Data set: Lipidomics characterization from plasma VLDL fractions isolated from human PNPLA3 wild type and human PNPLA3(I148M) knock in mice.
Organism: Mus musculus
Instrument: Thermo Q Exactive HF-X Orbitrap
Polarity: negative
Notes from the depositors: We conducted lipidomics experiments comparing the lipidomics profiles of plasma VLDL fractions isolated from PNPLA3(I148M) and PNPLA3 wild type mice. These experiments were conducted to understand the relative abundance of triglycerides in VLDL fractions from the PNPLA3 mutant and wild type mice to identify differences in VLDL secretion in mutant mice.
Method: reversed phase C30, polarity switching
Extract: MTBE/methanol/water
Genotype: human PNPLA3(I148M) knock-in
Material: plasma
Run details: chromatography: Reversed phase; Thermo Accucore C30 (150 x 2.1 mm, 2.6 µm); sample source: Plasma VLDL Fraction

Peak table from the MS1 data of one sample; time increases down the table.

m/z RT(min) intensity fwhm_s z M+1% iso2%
231.0485 18.97 1.0e5 25 - - -
264.9344 18.97 8.5e4 7 - - -
840.9463 18.98 1.1e5 65 - - -
236.1055 18.98 8.6e4 8 - - -
624.8604 18.98 7.0e4 14 - - -
639.5927 19.01 6.4e4 10 - - -
492.8557 19.01 5.6e4 9 - - -
510.4976 19.03 8.2e4 33 - - -
313.0466 19.03 8.0e4 7 - - -
385.9392 19.03 7.8e4 37 - - -
249.0097 19.06 1.6e5 7 - - -
224.8738 19.06 1.6e5 61 - - -
439.8887 19.06 9.0e4 8 - - -
250.1599 19.06 6.5e4 6 - - -
756.9455 19.07 1.1e5 15 - - -
642.8071 19.07 9.5e4 8 - - -
304.1265 19.07 7.7e4 6 - - -
317.9652 19.07 6.9e4 15 - - -
595.5677 19.07 6.9e4 18 - - -
482.4665 19.07 6.8e4 6 - - -
241.0946 19.07 6.1e4 4 - - -
694.6362 19.10 1.2e5 4 - - -
374.9072 19.10 1.1e5 13 - - -
568.8926 19.10 8.4e4 19 - - -
554.8739 19.10 7.7e4 7 - - -
262.1235 19.10 7.6e4 6 - - -
250.9643 19.10 6.3e4 8 - - -
399.1503 19.10 5.5e4 6 - - -
624.8604 19.12 9.3e4 8 - - -
593.5891 19.12 7.7e4 11 - - -
772.9582 19.12 6.8e4 12 - - -
536.8640 19.13 8.2e4 4 - - -
386.1300 19.13 8.2e4 16 - - -
541.4831 19.13 7.5e4 21 - - -
492.8559 19.13 6.2e4 4 - - -
292.0902 19.13 5.8e4 10 - - -
227.0281 19.15 1.1e5 54 - - -
230.0414 19.15 8.7e4 42 - - -
472.9361 19.15 6.4e4 9 - - -
367.9071 19.16 1.0e5 10 - - -
375.1636 19.16 9.4e4 11 - - -
467.9478 19.16 8.0e4 12 - - -
248.9285 19.16 7.4e4 11 - - -
208.0493 19.16 6.7e4 9 - - -
346.9976 19.17 9.5e4 30 - - -
540.8576 19.19 1.1e5 11 - - -
362.9414 19.19 9.1e4 20 - - -
524.5132 19.19 8.1e4 14 - - -
428.9632 19.19 6.5e4 8 - - -
793.6292 19.19 6.1e4 8 - - -
244.1066 19.19 6.0e4 13 - - -
610.8425 19.19 5.9e4 7 - - -
656.8868 19.20 9.2e4 8 - - -
656.8231 19.20 8.6e4 15 - - -
457.1671 19.20 8.2e4 20 - - -
285.9092 19.20 7.6e4 4 - - -
241.0946 19.22 7.9e4 31 - - -
421.9425 19.22 6.9e4 9 - - -
224.8763 19.23 1.7e5 11 - - -
484.9547 19.23 7.6e4 13 - - -
550.9449 19.23 7.2e4 25 - - -
510.8814 19.23 5.7e4 5 - - -
228.9638 19.25 7.7e4 4 - - -
279.0096 19.25 7.1e4 8 - - -
238.9318 19.26 9.7e4 21 - - -
228.9053 19.26 8.6e4 10 - - -
229.1075 19.26 5.3e4 7 - - -
523.5099 19.28 1.9e5 94 - - -
425.4002 19.28 1.1e5 25 - - -
306.9194 19.28 1.0e5 30 - - -
439.8892 19.28 7.7e4 27 - - -
250.1598 19.29 1.0e5 26 - - -
736.5850 19.29 7.3e4 11 - - -
396.8918 19.29 5.9e4 10 - - -
287.0696 19.32 1.2e5 31 - - -
294.1792 19.32 7.6e4 11 - - -
344.0907 19.32 7.6e4 5 - - -
483.4426 19.32 7.1e4 11 - - -
709.6478 19.32 6.9e4 11 - - -
500.9062 19.32 5.8e4 9 - - -
357.1152 19.34 9.9e4 9 - - -
427.1565 19.34 8.9e4 14 - - -
285.9090 19.34 8.8e4 5 - - -
257.1256 19.34 7.3e4 24 - - -
639.5926 19.34 5.9e4 7 - - -
414.9854 19.34 5.0e4 7 - - -
313.0462 19.35 1.0e5 6 - - -
439.4160 19.35 1.0e5 41 - - -
793.6281 19.35 9.9e4 4 - - -
235.9192 19.35 8.3e4 6 - - -
264.9344 19.35 7.9e4 11 - - -
276.1038 19.37 8.2e4 13 - - -
514.8938 19.38 1.0e5 37 - - -
731.6229 19.38 8.9e4 52 - - -
248.8287 19.39 9.9e4 27 - - -
593.5881 19.39 5.9e4 5 - - -
414.1246 19.41 8.9e4 12 - - -
482.9575 19.41 8.7e4 5 - - -
212.9877 19.41 8.1e4 30 - - -
203.0205 19.41 7.1e4 17 - - -
236.9298 19.42 1.3e5 33 - - -
249.0121 19.42 1.2e5 8 - - -
467.9482 19.44 8.6e4 22 - - -
249.1173 19.45 1.0e5 55 - - -
315.0820 19.45 9.7e4 31 - - -
367.9069 19.47 7.7e4 4 - - -
253.0891 19.47 6.8e4 7 - - -
1011.8711 19.47 5.4e4 10 - - -
313.0466 19.48 8.7e4 15 - - -
292.0904 19.48 8.2e4 17 - - -
458.8953 19.48 6.8e4 6 - - -
397.3686 19.48 6.3e4 16 - - -
207.9309 19.50 7.4e4 12 - - -
317.9656 19.50 6.4e4 9 - - -
690.9556 19.51 1.1e5 83 - - -
248.8311 19.51 1.0e5 8 - - -
229.1066 19.51 5.7e4 4 - - -
204.9701 19.51 5.6e4 11 - - -
656.8859 19.53 1.1e5 16 - - -
230.0413 19.53 1.0e5 116 - - -
736.5860 19.53 7.2e4 4 - - -
384.0835 19.53 6.6e4 5 - - -
567.5367 19.54 1.3e5 91 - - -
231.1101 19.54 1.2e5 105 - - -
772.9579 19.54 1.0e5 26 - - -
538.9263 19.56 8.9e4 27 - - -
541.4837 19.56 8.0e4 17 - - -
236.1056 19.56 7.7e4 18 - - -
249.0231 19.57 1.3e5 68 - - -
262.1237 19.57 7.3e4 7 - - -
266.9103 19.58 1.1e5 46 - - -
621.6194 19.60 5.7e4 10 - - -
224.8748 19.61 1.3e5 20 - - -
304.9147 19.61 5.5e4 9 - - -
411.3849 19.63 7.2e4 8 - - -
331.1133 19.66 8.6e4 5 - - -
375.1643 19.66 8.0e4 23 - - -
543.0274 19.66 7.7e4 12 - - -
483.4429 19.66 7.5e4 13 - - -
367.9070 19.66 7.0e4 9 - - -
385.9397 19.67 7.8e4 6 - - -
652.8290 19.67 7.3e4 11 - - -
535.9359 19.69 7.1e4 10 - - -
552.9421 19.69 6.2e4 9 - - -
273.1205 19.70 7.3e4 8 - - -
247.0941 19.70 6.1e4 6 - - -
500.4392 19.72 9.5e4 35 - - -
737.5803 19.72 7.3e4 8 - - -
208.0495 19.72 5.9e4 8 - - -
507.8766 19.73 5.5e4 4 - - -
550.8801 19.75 1.0e5 38 - - -
301.5262 19.75 7.8e4 10 - - -
341.1581 19.75 6.2e4 8 - - -
658.8195 19.75 5.1e4 8 - - -
249.0091 19.76 2.0e5 6 - - -
315.1424 19.76 7.4e4 6 - - -
346.9975 19.76 7.1e4 7 - - -
314.1092 19.76 6.5e4 13 - - -
294.1794 19.77 8.9e4 11 - - -
278.1109 19.79 9.3e4 55 - - -
840.9460 19.80 9.6e4 24 - - -
384.0834 19.80 7.8e4 6 - - -
200.9191 19.82 1.2e5 75 - - -
317.9656 19.82 1.0e5 25 - - -
371.1686 19.82 8.3e4 14 - - -
247.7951 19.82 7.8e4 37 - - -
225.8969 19.83 9.3e4 12 - - -
758.9422 19.83 7.8e4 21 - - -
439.8890 19.83 7.0e4 7 - - -
285.9093 19.83 6.8e4 7 - - -
362.8758 19.85 9.0e4 32 - - -
568.8929 19.85 8.4e4 33 - - -
248.8273 19.86 1.3e5 26 - - -
292.0903 19.86 8.6e4 30 - - -
250.9806 19.88 1.2e5 105 - - -
485.4202 19.88 7.5e4 12 - - -
511.4737 19.89 1.0e5 52 - - -
315.0821 19.89 9.2e4 23 - - -
411.3851 19.89 8.6e4 12 - - -
538.5295 19.89 8.6e4 31 - - -
552.5448 19.89 6.6e4 5 - - -
736.5858 19.91 1.0e5 28 - - -
257.1257 19.91 8.8e4 24 - - -
243.0603 19.92 1.2e5 21 - - -
362.9416 19.92 8.8e4 30 - - -
385.1346 19.92 6.1e4 6 - - -
300.9760 19.94 6.8e4 14 - - -
304.1268 19.94 6.4e4 5 - - -
457.1669 19.95 8.6e4 9 - - -
608.8464 19.96 9.7e4 42 - - -
654.8260 19.96 8.2e4 32 - - -
213.0991 19.96 7.4e4 6 - - -
430.9285 19.98 6.8e4 4 - - -
207.9309 19.98 5.7e4 8 - - -
329.1584 19.99 1.1e5 18 - - -
372.1270 19.99 7.8e4 40 - - -
264.9343 20.01 8.8e4 4 - - -
314.1090 20.01 8.4e4 15 - - -
537.5260 20.02 1.9e5 60 - - -
840.9459 20.02 9.7e4 4 - - -
